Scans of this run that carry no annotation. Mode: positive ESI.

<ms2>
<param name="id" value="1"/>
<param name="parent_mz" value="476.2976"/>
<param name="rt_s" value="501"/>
<mz_array>237.128 251.178 279.174 280.178 297.185 440.359 441.366 459.337 459.345 459.382</mz_array>
<intensity_array>114 67 999 112 265 91 74 55 60 63</intensity_array>
</ms2>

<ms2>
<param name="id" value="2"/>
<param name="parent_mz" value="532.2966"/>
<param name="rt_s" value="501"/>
<mz_array>237.128 249.164 267.175 277.160 295.173 296.174 313.181 337.181 355.191 395.221</mz_array>
<intensity_array>83 76 295 312 999 122 374 265 308 77</intensity_array>
</ms2>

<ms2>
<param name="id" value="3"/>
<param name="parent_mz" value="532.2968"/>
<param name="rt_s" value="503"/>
<mz_array>237.129 249.166 253.125 267.177 277.161 295.175 296.175 313.183 337.183 355.194</mz_array>
<intensity_array>83 79 73 313 312 999 123 371 251 289</intensity_array>
</ms2>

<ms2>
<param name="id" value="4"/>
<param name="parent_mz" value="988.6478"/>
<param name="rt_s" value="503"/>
<mz_array>267.172 277.154 295.168 296.172 313.180 337.177 355.189 415.212 439.351 532.287</mz_array>
<intensity_array>160 156 999 130 197 210 302 149 139 409</intensity_array>
</ms2>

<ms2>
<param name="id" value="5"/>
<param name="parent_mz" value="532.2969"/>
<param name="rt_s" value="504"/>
<mz_array>237.126 249.162 253.121 267.174 277.158 295.171 296.171 313.179 337.179 355.189</mz_array>
<intensity_array>79 72 72 299 320 999 119 346 243 265</intensity_array>
</ms2>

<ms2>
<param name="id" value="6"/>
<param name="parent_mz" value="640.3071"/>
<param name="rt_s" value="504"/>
<mz_array>103.054 124.038 131.048 132.052 187.112 229.156 267.176 295.167 313.175 563.263</mz_array>
<intensity_array>56 71 999 60 49 54 108 128 79 237</intensity_array>
</ms2>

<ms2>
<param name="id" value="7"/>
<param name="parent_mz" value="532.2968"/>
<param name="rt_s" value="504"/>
<mz_array>237.127 249.163 253.122 267.174 277.158 295.171 296.171 313.179 337.179 355.189</mz_array>
<intensity_array>78 78 74 283 302 999 121 362 242 285</intensity_array>
</ms2>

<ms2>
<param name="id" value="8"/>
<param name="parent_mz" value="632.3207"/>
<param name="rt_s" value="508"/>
<mz_array>115.054 131.048 209.095 265.158 283.167 293.152 311.164 313.179 329.175 555.268</mz_array>
<intensity_array>799 189 421 394 277 624 999 124 267 308</intensity_array>
</ms2>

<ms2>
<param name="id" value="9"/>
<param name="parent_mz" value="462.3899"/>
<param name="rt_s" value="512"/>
<mz_array>191.179 201.163 207.173 219.174 409.344 413.305 427.350 444.359 445.367 446.370</mz_array>
<intensity_array>76 75 70 81 284 65 355 70 999 229</intensity_array>
</ms2>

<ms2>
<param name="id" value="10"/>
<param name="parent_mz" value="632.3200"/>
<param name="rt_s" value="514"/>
<mz_array>115.054 131.048 209.096 227.106 265.158 283.169 293.154 311.164 329.173 555.273</mz_array>
<intensity_array>871 130 534 183 350 279 606 999 160 363</intensity_array>
</ms2>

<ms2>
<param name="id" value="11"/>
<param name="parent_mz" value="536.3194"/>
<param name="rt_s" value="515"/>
<mz_array>199.113 213.128 241.159 269.191 279.175 297.186 298.187 315.197 357.206 459.273</mz_array>
<intensity_array>156 185 162 540 300 999 121 477 196 224</intensity_array>
</ms2>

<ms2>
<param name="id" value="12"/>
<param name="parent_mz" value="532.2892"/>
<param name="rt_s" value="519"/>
<mz_array>83.050 253.121 267.175 277.158 295.169 296.172 313.178 337.180 355.190 455.350</mz_array>
<intensity_array>81 59 222 257 999 123 272 199 212 76</intensity_array>
</ms2>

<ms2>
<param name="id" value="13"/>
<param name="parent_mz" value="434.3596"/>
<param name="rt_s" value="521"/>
<mz_array>95.086 163.149 191.182 195.138 203.180 209.154 381.317 399.326 400.330 417.336</mz_array>
<intensity_array>66 68 466 72 61 269 63 999 228 253</intensity_array>
</ms2>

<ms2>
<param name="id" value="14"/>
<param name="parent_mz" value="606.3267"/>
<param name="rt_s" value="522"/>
<mz_array>97.065 161.096 267.174 277.159 285.185 295.170 313.180 355.192 475.234 529.281</mz_array>
<intensity_array>433 226 555 202 279 801 999 204 872 611</intensity_array>
</ms2>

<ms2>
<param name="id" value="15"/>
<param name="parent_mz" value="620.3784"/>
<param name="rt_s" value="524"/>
<mz_array>211.113 225.126 249.159 267.172 277.154 295.166 296.174 313.176 314.177 355.184</mz_array>
<intensity_array>55 57 61 185 72 421 48 999 121 57</intensity_array>
</ms2>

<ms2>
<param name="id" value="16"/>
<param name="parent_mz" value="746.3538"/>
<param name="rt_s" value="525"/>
<mz_array>213.088 241.084 247.146 265.158 275.137 283.166 293.148 311.160 312.163 393.201</mz_array>
<intensity_array>92 94 90 210 116 108 516 999 99 104</intensity_array>
</ms2>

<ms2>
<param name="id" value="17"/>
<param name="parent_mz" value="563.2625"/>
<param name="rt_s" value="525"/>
<mz_array>103.052 131.048 131.074 132.053 173.095 225.133 249.162 267.171 295.165 313.175</mz_array>
<intensity_array>75 999 54 97 51 74 63 136 243 100</intensity_array>
</ms2>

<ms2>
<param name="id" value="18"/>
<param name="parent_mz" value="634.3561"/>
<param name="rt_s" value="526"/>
<mz_array>211.110 225.125 249.162 267.171 277.155 295.165 296.171 313.176 337.173 355.187</mz_array>
<intensity_array>77 86 87 254 263 999 114 291 190 193</intensity_array>
</ms2>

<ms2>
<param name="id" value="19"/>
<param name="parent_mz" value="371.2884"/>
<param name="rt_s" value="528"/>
<mz_array>136.110 155.105 164.105 182.115 183.119 200.126 201.129 242.134 312.250 354.263</mz_array>
<intensity_array>231 200 219 999 79 946 73 307 206 82</intensity_array>
</ms2>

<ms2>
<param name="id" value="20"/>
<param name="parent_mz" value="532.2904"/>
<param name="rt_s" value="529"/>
<mz_array>267.173 277.156 295.169 296.174 313.179 337.177 355.188 455.354 497.360 515.368</mz_array>
<intensity_array>236 253 999 122 339 202 183 105 132 97</intensity_array>
</ms2>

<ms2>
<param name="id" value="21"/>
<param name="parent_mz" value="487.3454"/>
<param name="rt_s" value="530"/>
<mz_array>191.181 433.320 435.319 451.320 452.324 453.337 469.336 470.337 471.344 487.345</mz_array>
<intensity_array>134 135 195 472 281 809 999 575 777 872</intensity_array>
</ms2>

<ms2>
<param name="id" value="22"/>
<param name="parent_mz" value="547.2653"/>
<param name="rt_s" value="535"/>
<mz_array>157.062 225.126 265.155 267.171 293.145 295.165 296.173 311.161 313.175 547.259</mz_array>
<intensity_array>199 233 215 352 179 999 528 822 950 261</intensity_array>
</ms2>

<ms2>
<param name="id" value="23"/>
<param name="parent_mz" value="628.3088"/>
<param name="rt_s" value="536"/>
<mz_array>119.048 161.094 229.158 267.172 285.181 295.166 313.178 355.185 475.230 551.257</mz_array>
<intensity_array>999 297 190 510 332 640 774 222 691 903</intensity_array>
</ms2>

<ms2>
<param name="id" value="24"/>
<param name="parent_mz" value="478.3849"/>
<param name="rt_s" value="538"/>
<mz_array>382.320 424.362 425.340 426.349 428.322 442.371 443.355 460.351 461.354 478.382</mz_array>
<intensity_array>182 307 971 167 288 442 979 999 886 272</intensity_array>
</ms2>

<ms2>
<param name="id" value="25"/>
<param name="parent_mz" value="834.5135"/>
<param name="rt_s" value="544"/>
<mz_array>267.173 277.157 295.167 296.173 313.180 337.176 355.188 415.210 534.303 535.305</mz_array>
<intensity_array>112 115 999 118 170 153 221 127 479 93</intensity_array>
</ms2>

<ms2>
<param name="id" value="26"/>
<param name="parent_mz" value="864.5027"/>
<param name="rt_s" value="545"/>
<mz_array>157.064 267.172 295.168 313.179 314.182 355.188 373.196 547.265</mz_array>
<intensity_array>66 35 115 999 118 48 25 112</intensity_array>
</ms2>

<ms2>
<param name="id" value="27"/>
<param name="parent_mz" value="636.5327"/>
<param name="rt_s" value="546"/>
<mz_array>163.074 301.215 302.219 319.295 336.324</mz_array>
<intensity_array>36 999 122 53 136</intensity_array>
</ms2>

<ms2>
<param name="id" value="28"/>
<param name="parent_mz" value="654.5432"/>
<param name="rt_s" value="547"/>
<mz_array>95.085 109.101 301.216 301.286 302.218 319.298 320.303 336.326 337.331 353.312</mz_array>
<intensity_array>22 23 797 61 140 250 36 999 118 23</intensity_array>
</ms2>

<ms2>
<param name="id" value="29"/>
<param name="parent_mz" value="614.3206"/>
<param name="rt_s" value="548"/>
<mz_array>105.032 149.094 265.159 267.174 283.169 293.150 295.166 311.161 314.337 537.250</mz_array>
<intensity_array>203 242 241 128 176 391 124 999 230 134</intensity_array>
</ms2>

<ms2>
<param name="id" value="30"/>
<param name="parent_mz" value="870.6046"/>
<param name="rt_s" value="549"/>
<mz_array>277.158 295.170 313.179 319.301 336.325 337.180 337.328 355.190 415.207 569.249</mz_array>
<intensity_array>69 531 80 200 999 78 120 111 79 72</intensity_array>
</ms2>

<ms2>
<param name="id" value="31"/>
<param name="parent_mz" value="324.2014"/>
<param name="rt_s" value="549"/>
<mz_array>99.078 101.058 115.076 119.085 219.131</mz_array>
<intensity_array>623 623 710 999 608</intensity_array>
</ms2>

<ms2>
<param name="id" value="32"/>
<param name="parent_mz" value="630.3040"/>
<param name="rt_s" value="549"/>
<mz_array>223.075 225.125 227.105 239.179 249.162 267.173 268.180 277.159 295.170 313.180</mz_array>
<intensity_array>999 170 135 102 148 635 126 140 776 244</intensity_array>
</ms2>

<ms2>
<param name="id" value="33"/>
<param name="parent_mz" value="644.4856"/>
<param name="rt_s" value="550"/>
<mz_array>139.110 277.217 291.234 293.246 301.218 302.220 309.245 344.278</mz_array>
<intensity_array>30 77 29 136 999 134 49 23</intensity_array>
</ms2>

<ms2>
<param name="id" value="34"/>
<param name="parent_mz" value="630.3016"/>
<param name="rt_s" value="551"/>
<mz_array>223.076 225.128 227.108 239.180 241.085 253.123 267.175 277.159 295.168 313.177</mz_array>
<intensity_array>999 170 215 140 121 145 644 167 764 325</intensity_array>
</ms2>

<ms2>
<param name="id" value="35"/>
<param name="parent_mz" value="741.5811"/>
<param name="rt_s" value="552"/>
<mz_array>121.101 217.195 233.187 270.315 301.216 302.219 423.362 424.361 441.348 441.370</mz_array>
<intensity_array>52 185 34 33 999 151 251 33 30 29</intensity_array>
</ms2>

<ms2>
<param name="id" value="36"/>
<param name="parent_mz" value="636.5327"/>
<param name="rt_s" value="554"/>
<mz_array>301.216 302.218 319.299 336.324</mz_array>
<intensity_array>999 108 47 103</intensity_array>
</ms2>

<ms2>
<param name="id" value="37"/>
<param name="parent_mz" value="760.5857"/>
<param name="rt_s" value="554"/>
<mz_array>223.076 270.313 301.216 302.219 311.168 423.364 424.371 425.339 441.372 443.351</mz_array>
<intensity_array>121 79 999 170 57 75 46 50 47 112</intensity_array>
</ms2>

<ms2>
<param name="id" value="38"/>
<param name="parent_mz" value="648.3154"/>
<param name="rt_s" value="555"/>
<mz_array>211.109 217.120 225.124 267.171 277.161 295.169 296.171 313.180 314.183 355.189</mz_array>
<intensity_array>29 28 33 85 41 242 36 999 123 51</intensity_array>
</ms2>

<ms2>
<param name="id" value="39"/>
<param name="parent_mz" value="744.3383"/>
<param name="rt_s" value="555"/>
<mz_array>239.066 265.157 270.316 271.321 275.143 283.165 293.154 301.215 311.165 312.167</mz_array>
<intensity_array>82 220 196 90 114 121 468 216 999 104</intensity_array>
</ms2>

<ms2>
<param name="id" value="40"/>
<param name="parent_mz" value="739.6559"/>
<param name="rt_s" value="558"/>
<mz_array>95.086 128.143 142.159 210.186 212.201 224.201 319.300 335.295 336.326 352.321</mz_array>
<intensity_array>112 114 556 376 180 121 204 214 999 206</intensity_array>
</ms2>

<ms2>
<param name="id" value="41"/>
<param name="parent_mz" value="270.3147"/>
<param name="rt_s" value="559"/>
<mz_array>80.948 113.129 141.040 180.094 214.166 253.103 270.313</mz_array>
<intensity_array>141 100 111 45 96 92 999</intensity_array>
</ms2>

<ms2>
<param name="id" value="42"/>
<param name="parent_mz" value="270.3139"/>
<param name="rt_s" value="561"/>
<mz_array>83.084 111.045 175.156 179.111 189.087 193.074 199.148 201.057 270.313</mz_array>
<intensity_array>79 39 123 114 64 70 101 97 999</intensity_array>
</ms2>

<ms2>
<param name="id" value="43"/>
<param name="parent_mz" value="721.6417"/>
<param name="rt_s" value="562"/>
<mz_array>142.159 175.149 193.158 210.186 212.203 226.181 228.196 335.295 336.326 352.322</mz_array>
<intensity_array>664 194 157 474 220 130 508 405 150 999</intensity_array>
</ms2>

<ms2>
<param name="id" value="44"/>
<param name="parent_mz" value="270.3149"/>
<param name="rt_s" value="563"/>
<mz_array>99.117 109.106 119.083 161.129 217.122 270.312</mz_array>
<intensity_array>152 82 87 82 95 999</intensity_array>
</ms2>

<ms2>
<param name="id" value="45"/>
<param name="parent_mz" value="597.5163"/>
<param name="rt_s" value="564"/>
<mz_array>95.087 142.159 175.148 193.160 210.187 211.172 228.197 229.188 319.302 336.328</mz_array>
<intensity_array>125 345 214 180 222 158 999 122 168 556</intensity_array>
</ms2>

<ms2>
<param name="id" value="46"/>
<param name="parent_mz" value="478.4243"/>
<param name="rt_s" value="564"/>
<mz_array>191.180 203.180 205.195 247.206 425.379 426.382 443.390 444.391 461.360 478.425</mz_array>
<intensity_array>428 168 121 162 848 191 999 172 250 305</intensity_array>
</ms2>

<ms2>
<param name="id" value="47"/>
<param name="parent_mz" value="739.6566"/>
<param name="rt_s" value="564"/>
<mz_array>142.160 210.187 212.202 224.201 226.181 319.301 335.296 336.329 337.330 352.322</mz_array>
<intensity_array>408 335 155 91 89 149 197 999 107 220</intensity_array>
</ms2>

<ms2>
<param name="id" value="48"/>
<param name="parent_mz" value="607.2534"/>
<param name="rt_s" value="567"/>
<mz_array>253.155 267.173 285.188 295.167 313.181 314.181 531.306 547.237 548.240 607.257</mz_array>
<intensity_array>29 58 35 65 140 22 36 79 22 999</intensity_array>
</ms2>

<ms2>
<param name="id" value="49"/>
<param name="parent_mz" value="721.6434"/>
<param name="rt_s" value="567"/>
<mz_array>142.160 175.148 193.159 210.187 212.201 226.182 228.197 335.296 336.328 352.322</mz_array>
<intensity_array>879 182 182 750 304 237 400 448 201 999</intensity_array>
</ms2>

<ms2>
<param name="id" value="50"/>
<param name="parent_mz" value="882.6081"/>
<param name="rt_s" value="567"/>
<mz_array>123.081 267.175 277.160 295.169 313.181 314.184 336.332 352.323 355.191 513.283</mz_array>
<intensity_array>63 85 59 376 999 102 95 64 70 71</intensity_array>
</ms2>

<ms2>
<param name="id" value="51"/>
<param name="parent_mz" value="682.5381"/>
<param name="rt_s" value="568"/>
<mz_array>142.161 175.076 210.186 228.198 299.202 313.217 334.314 335.294 352.323 353.323</mz_array>
<intensity_array>282 135 291 267 164 250 262 347 999 179</intensity_array>
</ms2>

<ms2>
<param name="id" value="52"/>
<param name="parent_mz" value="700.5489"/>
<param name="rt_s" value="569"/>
<mz_array>142.160 210.186 212.202 228.196 299.201 319.300 331.230 335.297 336.328 352.325</mz_array>
<intensity_array>521 435 142 221 226 260 269 188 999 270</intensity_array>
</ms2>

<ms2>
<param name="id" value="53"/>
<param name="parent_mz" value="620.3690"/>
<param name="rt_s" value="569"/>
<mz_array>111.080 265.160 283.172 293.155 311.165 313.181 353.179 371.188 475.233 543.292</mz_array>
<intensity_array>152 472 256 999 797 176 321 183 222 161</intensity_array>
</ms2>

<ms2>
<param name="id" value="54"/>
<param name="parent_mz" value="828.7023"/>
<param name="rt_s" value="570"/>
<mz_array>142.160 227.182 336.326 352.320 405.353 423.363 424.367 441.377 459.386 460.392</mz_array>
<intensity_array>43 39 72 51 121 240 44 193 999 189</intensity_array>
</ms2>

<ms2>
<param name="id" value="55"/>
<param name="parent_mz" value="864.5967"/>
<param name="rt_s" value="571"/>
<mz_array>123.082 228.197 267.173 277.159 279.176 295.170 296.174 313.181 352.324 392.311</mz_array>
<intensity_array>221 618 104 144 103 999 118 212 361 140</intensity_array>
</ms2>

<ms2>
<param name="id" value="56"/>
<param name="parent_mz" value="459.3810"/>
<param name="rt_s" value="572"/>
<mz_array>187.150 227.180 405.353 407.330 423.365 424.368 425.343 441.372 443.355 459.385</mz_array>
<intensity_array>258 205 357 330 752 181 504 538 392 999</intensity_array>
</ms2>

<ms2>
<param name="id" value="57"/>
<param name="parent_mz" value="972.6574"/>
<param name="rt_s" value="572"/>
<mz_array>142.160 210.187 293.156 295.168 311.168 335.296 336.327 352.326 475.232 543.295</mz_array>
<intensity_array>668 390 370 217 316 303 999 237 416 353</intensity_array>
</ms2>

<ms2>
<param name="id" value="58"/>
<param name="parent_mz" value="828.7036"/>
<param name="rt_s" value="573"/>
<mz_array>187.148 251.202 336.328 352.325 405.355 423.365 424.366 441.373 459.385 460.389</mz_array>
<intensity_array>53 39 45 40 89 246 50 150 999 147</intensity_array>
</ms2>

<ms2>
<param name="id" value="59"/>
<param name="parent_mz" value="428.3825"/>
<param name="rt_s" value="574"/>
<mz_array>109.102 189.170 191.178 253.212 271.224 393.309 409.345 410.309 411.292 411.328</mz_array>
<intensity_array>190 221 225 185 186 425 238 180 490 999</intensity_array>
</ms2>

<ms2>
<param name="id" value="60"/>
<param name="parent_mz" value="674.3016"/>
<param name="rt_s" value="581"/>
<mz_array>105.032 265.160 267.174 293.154 295.171 311.164 313.181 353.174 415.191 475.211</mz_array>
<intensity_array>343 290 143 972 355 460 999 566 341 157</intensity_array>
</ms2>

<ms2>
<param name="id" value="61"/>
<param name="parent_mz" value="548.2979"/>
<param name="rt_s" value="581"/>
<mz_array>157.066 209.132 237.128 251.181 269.190 279.175 280.180 297.186 311.167 513.362</mz_array>
<intensity_array>448 91 207 101 158 999 114 223 87 78</intensity_array>
</ms2>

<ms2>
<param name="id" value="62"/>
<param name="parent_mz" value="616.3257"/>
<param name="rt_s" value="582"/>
<mz_array>115.054 209.096 225.126 227.106 239.180 249.163 267.173 277.159 295.168 313.180</mz_array>
<intensity_array>570 273 157 252 151 137 796 213 999 476</intensity_array>
</ms2>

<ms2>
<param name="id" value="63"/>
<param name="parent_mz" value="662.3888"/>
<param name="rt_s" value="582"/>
<mz_array>184.073 237.127 253.121 267.173 277.159 295.169 296.173 313.180 337.178 383.220</mz_array>
<intensity_array>121 79 107 293 282 999 140 365 76 163</intensity_array>
</ms2>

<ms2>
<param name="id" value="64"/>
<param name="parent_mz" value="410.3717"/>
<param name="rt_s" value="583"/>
<mz_array>95.084 161.130 173.129 203.181 217.192 218.203 221.087 293.153 352.313 375.318</mz_array>
<intensity_array>383 473 373 788 999 342 379 348 436 490</intensity_array>
</ms2>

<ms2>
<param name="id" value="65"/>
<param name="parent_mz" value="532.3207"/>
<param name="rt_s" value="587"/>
<mz_array>267.172 277.156 295.168 313.179 314.183 355.189 437.340 455.348 497.359 515.369</mz_array>
<intensity_array>172 124 544 999 103 75 102 75 86 90</intensity_array>
</ms2>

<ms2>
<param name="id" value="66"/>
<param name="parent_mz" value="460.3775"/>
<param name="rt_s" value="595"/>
<mz_array>177.129 191.180 217.159 235.169 407.333 408.337 425.343 426.348 443.352 460.381</mz_array>
<intensity_array>154 233 193 152 666 144 999 218 212 145</intensity_array>
</ms2>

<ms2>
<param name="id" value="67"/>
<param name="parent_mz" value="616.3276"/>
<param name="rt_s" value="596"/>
<mz_array>115.054 209.097 225.128 227.106 239.178 267.174 293.153 295.169 311.165 313.180</mz_array>
<intensity_array>753 341 137 265 130 719 202 999 481 397</intensity_array>
</ms2>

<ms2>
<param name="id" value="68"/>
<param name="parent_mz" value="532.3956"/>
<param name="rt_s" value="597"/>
<mz_array>267.175 277.161 295.170 313.180 314.182 437.339 455.351 497.363 515.374 516.373</mz_array>
<intensity_array>171 113 605 999 102 384 195 214 564 121</intensity_array>
</ms2>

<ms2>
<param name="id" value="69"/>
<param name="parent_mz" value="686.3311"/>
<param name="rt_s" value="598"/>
<mz_array>105.033 223.075 224.077 241.086 265.159 283.172 293.153 311.165 329.173 651.292</mz_array>
<intensity_array>52 999 108 83 107 61 142 448 85 114</intensity_array>
</ms2>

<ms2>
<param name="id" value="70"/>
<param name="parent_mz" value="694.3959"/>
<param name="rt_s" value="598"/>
<mz_array>137.132 175.039 207.064 285.185 311.165 313.180 329.176 331.190 332.192 347.185</mz_array>
<intensity_array>367 122 136 188 106 380 118 999 92 98</intensity_array>
</ms2>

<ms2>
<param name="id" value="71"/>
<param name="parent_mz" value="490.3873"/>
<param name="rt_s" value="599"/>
<mz_array>109.101 187.147 313.177 379.299 397.306 437.339 439.357 455.350 473.360 490.390</mz_array>
<intensity_array>193 211 189 190 217 432 406 975 999 561</intensity_array>
</ms2>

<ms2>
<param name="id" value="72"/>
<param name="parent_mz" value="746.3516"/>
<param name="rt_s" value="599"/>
<mz_array>115.053 161.096 209.096 265.158 275.140 283.168 293.153 311.164 312.166 669.308</mz_array>
<intensity_array>116 92 120 181 98 125 440 999 92 146</intensity_array>
</ms2>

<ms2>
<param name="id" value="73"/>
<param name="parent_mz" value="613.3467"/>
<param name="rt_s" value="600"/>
<mz_array>105.032 267.175 283.151 295.174 313.179 337.271 475.238 537.278 545.376 613.344</mz_array>
<intensity_array>903 656 521 656 968 583 733 999 563 891</intensity_array>
</ms2>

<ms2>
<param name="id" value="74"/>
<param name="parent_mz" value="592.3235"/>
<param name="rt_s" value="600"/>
<mz_array>211.110 225.128 253.124 267.174 277.158 285.182 295.168 296.172 313.180 314.183</mz_array>
<intensity_array>37 69 47 139 88 52 340 47 999 165</intensity_array>
</ms2>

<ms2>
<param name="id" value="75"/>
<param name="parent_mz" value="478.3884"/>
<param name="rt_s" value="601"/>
<mz_array>313.178 385.344 413.334 424.361 425.360 442.372 443.357 460.375 461.371 478.388</mz_array>
<intensity_array>98 88 163 99 128 201 224 999 426 139</intensity_array>
</ms2>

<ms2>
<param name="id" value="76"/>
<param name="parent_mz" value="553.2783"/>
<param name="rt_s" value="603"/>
<mz_array>163.075 225.124 251.139 267.172 277.155 295.166 313.177 314.180 355.187 553.274</mz_array>
<intensity_array>195 34 39 76 49 211 999 131 54 153</intensity_array>
</ms2>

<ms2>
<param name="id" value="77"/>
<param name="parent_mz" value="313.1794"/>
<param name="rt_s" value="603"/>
<mz_array>93.075 95.049 105.070 109.066 171.083 197.133 215.137 217.097 253.120 313.181</mz_array>
<intensity_array>125 141 123 131 266 203 168 182 207 999</intensity_array>
</ms2>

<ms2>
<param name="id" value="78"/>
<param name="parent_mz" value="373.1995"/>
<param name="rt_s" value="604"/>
<mz_array>189.127 199.110 217.121 225.127 253.122 267.170 295.167 313.179 314.177 355.192</mz_array>
<intensity_array>88 147 410 90 72 90 466 999 132 73</intensity_array>
</ms2>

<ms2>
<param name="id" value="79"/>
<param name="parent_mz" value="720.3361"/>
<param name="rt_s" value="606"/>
<mz_array>121.028 161.096 195.116 237.161 247.146 265.158 275.138 283.166 293.152 311.162</mz_array>
<intensity_array>446 129 128 108 134 279 200 190 597 999</intensity_array>
</ms2>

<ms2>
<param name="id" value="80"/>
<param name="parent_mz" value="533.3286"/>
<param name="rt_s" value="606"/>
<mz_array>125.094 225.125 267.172 277.158 295.168 296.171 313.178 314.181 355.194 439.348</mz_array>
<intensity_array>38 47 94 56 261 114 999 487 45 41</intensity_array>
</ms2>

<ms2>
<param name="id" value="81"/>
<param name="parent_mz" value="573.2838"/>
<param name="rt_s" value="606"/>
<mz_array>155.085 183.080 225.125 267.173 277.158 295.166 313.179 314.180 355.191 573.281</mz_array>
<intensity_array>108 263 63 122 65 279 999 131 67 164</intensity_array>
</ms2>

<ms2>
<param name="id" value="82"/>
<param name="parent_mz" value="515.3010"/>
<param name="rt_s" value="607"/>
<mz_array>123.081 197.097 237.127 279.174 280.175 295.169 297.182 313.179 499.341 515.301</mz_array>
<intensity_array>209 158 177 999 466 307 227 700 170 360</intensity_array>
</ms2>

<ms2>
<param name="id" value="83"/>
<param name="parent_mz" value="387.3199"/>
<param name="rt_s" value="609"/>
<mz_array>109.102 135.118 143.068 147.121 149.130 161.129 191.179 207.177 369.306 387.324</mz_array>
<intensity_array>138 89 102 104 92 129 161 103 206 999</intensity_array>
</ms2>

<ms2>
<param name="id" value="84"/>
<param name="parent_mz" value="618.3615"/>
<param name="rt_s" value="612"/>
<mz_array>247.147 251.141 265.158 275.141 283.167 293.153 311.163 312.168 353.171 371.183</mz_array>
<intensity_array>96 73 275 95 182 476 999 113 101 119</intensity_array>
</ms2>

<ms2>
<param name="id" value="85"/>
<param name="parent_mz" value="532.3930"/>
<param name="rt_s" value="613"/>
<mz_array>191.178 267.177 277.157 295.169 313.179 437.341 438.340 455.352 497.359 532.388</mz_array>
<intensity_array>245 251 152 999 583 684 152 249 398 188</intensity_array>
</ms2>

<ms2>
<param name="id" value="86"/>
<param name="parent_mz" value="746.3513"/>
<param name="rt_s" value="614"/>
<mz_array>147.044 227.106 247.147 265.158 283.169 293.152 311.163 312.170 393.203 669.311</mz_array>
<intensity_array>114 96 107 221 183 534 999 126 114 185</intensity_array>
</ms2>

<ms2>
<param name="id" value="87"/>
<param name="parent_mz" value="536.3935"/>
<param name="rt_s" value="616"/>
<mz_array>95.086 121.102 133.100 135.116 147.116 159.118 161.132 173.130 175.148 471.349</mz_array>
<intensity_array>768 737 904 707 822 999 984 664 757 757</intensity_array>
</ms2>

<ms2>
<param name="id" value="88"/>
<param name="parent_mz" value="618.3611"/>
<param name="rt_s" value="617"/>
<mz_array>237.163 247.146 265.159 275.141 283.169 293.153 311.164 312.167 353.174 371.185</mz_array>
<intensity_array>91 106 270 111 170 515 999 189 105 99</intensity_array>
</ms2>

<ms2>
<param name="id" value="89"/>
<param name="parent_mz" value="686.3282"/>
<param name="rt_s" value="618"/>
<mz_array>161.095 223.075 224.078 241.085 265.158 283.170 293.152 311.164 329.173 651.294</mz_array>
<intensity_array>88 999 76 76 119 97 193 338 102 112</intensity_array>
</ms2>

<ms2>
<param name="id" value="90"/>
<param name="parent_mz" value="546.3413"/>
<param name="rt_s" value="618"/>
<mz_array>211.110 253.122 267.175 277.154 285.184 295.170 296.172 313.179 314.182 355.187</mz_array>
<intensity_array>27 42 121 55 41 313 43 999 194 29</intensity_array>
</ms2>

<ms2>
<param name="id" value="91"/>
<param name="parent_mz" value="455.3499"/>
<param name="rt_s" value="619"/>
<mz_array>121.103 161.131 189.162 231.174 249.184 383.293 419.334 437.340 438.345 455.352</mz_array>
<intensity_array>52 53 51 56 113 80 78 494 127 999</intensity_array>
</ms2>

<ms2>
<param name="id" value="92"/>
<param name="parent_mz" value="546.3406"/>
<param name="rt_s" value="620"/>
<mz_array>211.112 225.126 253.121 267.174 277.157 285.184 295.169 296.171 313.180 314.182</mz_array>
<intensity_array>34 34 40 115 54 46 320 37 999 148</intensity_array>
</ms2>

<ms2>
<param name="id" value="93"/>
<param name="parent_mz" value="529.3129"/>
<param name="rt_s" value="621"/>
<mz_array>251.144 267.175 277.156 295.168 313.179 314.186 453.332 511.335 513.352 529.320</mz_array>
<intensity_array>130 105 85 333 999 160 117 126 152 155</intensity_array>
</ms2>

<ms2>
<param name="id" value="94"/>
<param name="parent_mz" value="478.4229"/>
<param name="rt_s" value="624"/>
<mz_array>191.179 205.196 247.205 425.377 426.382 431.352 443.388 444.392 460.381 478.421</mz_array>
<intensity_array>217 108 243 823 151 136 999 166 200 323</intensity_array>
</ms2>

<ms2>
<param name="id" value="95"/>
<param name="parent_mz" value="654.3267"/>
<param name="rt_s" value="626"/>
<mz_array>83.048 161.097 229.156 267.173 285.182 295.168 313.178 515.270 577.279 578.279</mz_array>
<intensity_array>781 232 212 570 250 765 829 509 999 234</intensity_array>
</ms2>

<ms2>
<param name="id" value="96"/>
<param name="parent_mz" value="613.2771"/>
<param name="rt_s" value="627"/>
<mz_array>223.076 225.126 241.087 251.145 277.159 295.169 313.179 314.183 355.193 613.282</mz_array>
<intensity_array>613 76 74 80 68 168 999 96 76 201</intensity_array>
</ms2>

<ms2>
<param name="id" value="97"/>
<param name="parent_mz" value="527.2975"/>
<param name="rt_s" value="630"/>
<mz_array>137.097 225.128 249.167 251.145 267.173 295.168 296.174 313.179 314.182 527.297</mz_array>
<intensity_array>79 69 48 107 86 248 49 999 133 262</intensity_array>
</ms2>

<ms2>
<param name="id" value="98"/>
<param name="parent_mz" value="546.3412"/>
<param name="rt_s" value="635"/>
<mz_array>225.128 253.120 267.174 277.157 285.183 295.169 296.172 313.179 314.182 529.314</mz_array>
<intensity_array>36 38 110 51 42 291 28 999 128 27</intensity_array>
</ms2>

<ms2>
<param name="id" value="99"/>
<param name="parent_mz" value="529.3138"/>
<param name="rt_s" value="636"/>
<mz_array>251.141 267.170 277.157 295.168 313.179 314.181 435.328 453.333 513.360 529.315</mz_array>
<intensity_array>164 143 78 337 999 95 78 91 89 246</intensity_array>
</ms2>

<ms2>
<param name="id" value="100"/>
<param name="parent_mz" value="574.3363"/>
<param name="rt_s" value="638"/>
<mz_array>83.049 225.128 237.128 253.122 267.173 277.157 295.168 296.173 313.178 395.221</mz_array>
<intensity_array>100 85 97 100 292 170 999 120 205 112</intensity_array>
</ms2>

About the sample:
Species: Euphorbia abdelkuri
Acquired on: maXis
Sample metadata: method: LC-MS/MS reverse phase C18, ESI positive, qTOF maXis II; material: whole plant, pooled specimens; setting: botanical garden greenhouse; extract: ethyl acetate then acetonitrile
Title: Metabolomic profiles of 43 Euphorbia species
Repository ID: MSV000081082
